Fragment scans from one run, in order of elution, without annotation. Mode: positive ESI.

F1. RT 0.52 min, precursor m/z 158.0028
158.0028|3
125.0027|100
106.9923|90
97.0081|57
78.9977|21

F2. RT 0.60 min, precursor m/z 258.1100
258.1111|17
184.0734|7
125.0001|11
104.1074|100
86.0970|7

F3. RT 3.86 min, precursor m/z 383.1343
383.1398|54
366.1622|54
365.1216|97
347.1522|55
347.1146|79
337.1321|60
319.1199|100
301.1088|78
273.1136|89
231.1010|62

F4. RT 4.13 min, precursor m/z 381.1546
364.1407|55
363.1493|100
345.1351|70
317.1402|76
317.1039|41
299.1285|72
257.1170|48
243.1010|41
229.1222|49
201.0913|39

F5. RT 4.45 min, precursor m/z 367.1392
367.1348|83
349.1312|94
331.1179|68
321.1352|65
303.1235|100
285.1125|67
275.1285|47
257.1175|70
229.1223|51
215.1068|57

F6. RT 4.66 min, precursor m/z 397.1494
380.1332|62
379.1363|96
362.1276|66
361.1288|67
333.1342|100
315.1233|83
287.1284|55
273.1129|49
269.1177|53
227.1068|54

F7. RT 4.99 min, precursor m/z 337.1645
319.1558|100
319.1188|96
301.1438|96
291.1242|78
273.1489|83
273.1133|84
245.1160|71
231.1012|72
164.0704|74
157.1012|60

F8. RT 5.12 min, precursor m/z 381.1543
381.1494|78
363.1414|86
345.1340|66
335.1499|44
317.1389|100
299.1285|69
289.1439|55
271.1333|58
257.1174|48
229.1218|44

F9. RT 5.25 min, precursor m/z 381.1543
381.1497|69
363.1445|100
345.1332|72
317.1387|97
299.1281|71
271.1332|74
236.0684|67
229.1224|64
118.0866|80
101.0602|83

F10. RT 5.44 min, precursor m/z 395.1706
395.1679|100
377.1602|71
359.1507|56
349.1662|36
331.1553|59
317.1399|32
313.1432|61
285.1494|40
271.1338|38
243.1379|34

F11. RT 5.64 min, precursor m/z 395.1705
395.1665|67
378.1581|59
377.1597|91
359.1492|87
331.1542|100
317.1390|54
313.1436|85
285.1489|65
271.1333|60
96.0813|88

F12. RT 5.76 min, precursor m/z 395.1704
395.1681|67
378.1589|65
377.1587|86
360.1505|47
359.1482|77
331.1541|100
313.1433|77
285.1483|51
271.1328|52
107.0858|54

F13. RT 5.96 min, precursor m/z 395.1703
395.1654|95
377.1595|100
359.1487|75
349.1652|58
331.1541|92
313.1435|75
285.1484|55
161.0962|58
135.0806|68
107.0859|57

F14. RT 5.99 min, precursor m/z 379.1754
379.1787|100
361.1649|75
343.1537|51
333.1693|45
315.1588|72
301.1431|34
297.1479|41
287.1635|33
269.1531|42
255.1376|39

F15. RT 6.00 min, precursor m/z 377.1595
377.1582|100
359.1870|17
359.1494|36
341.1388|19
331.1544|24
313.1439|28
295.1334|16
285.1490|18
267.1383|16
90.0556|25

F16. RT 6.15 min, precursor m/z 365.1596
365.1587|100
347.1490|75
329.1754|40
329.1384|45
319.1548|51
301.1436|71
273.1485|44
189.0911|41
157.1013|39
86.0971|39

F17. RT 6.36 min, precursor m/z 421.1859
421.1898|100
403.1747|61
385.1647|50
357.1701|50
311.1649|36
297.1490|33
119.0856|34
109.0652|36
93.0704|30
81.0705|31

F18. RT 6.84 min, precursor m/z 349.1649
349.1652|100
331.1907|53
331.1546|75
313.1436|46
303.1596|64
285.1489|68
257.1534|45
243.1381|47
225.1273|34
107.0860|40

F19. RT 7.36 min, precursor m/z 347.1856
347.1851|100
329.1750|65
311.1645|40
301.1800|37
283.1694|54
273.1850|44
255.1745|30
211.1481|40
107.0858|31
84.0814|36

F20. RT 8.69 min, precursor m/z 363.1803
363.1788|100
345.2069|57
345.1698|60
327.1589|44
159.1172|44
133.1014|49
119.0857|45
109.0651|44
107.0859|46
95.0861|46

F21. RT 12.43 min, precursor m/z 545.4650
545.4651|100
513.4376|8
133.1008|8
80.0001|3
75.9729|4

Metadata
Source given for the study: environmental samples
Acquired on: Q Exactive
Preparation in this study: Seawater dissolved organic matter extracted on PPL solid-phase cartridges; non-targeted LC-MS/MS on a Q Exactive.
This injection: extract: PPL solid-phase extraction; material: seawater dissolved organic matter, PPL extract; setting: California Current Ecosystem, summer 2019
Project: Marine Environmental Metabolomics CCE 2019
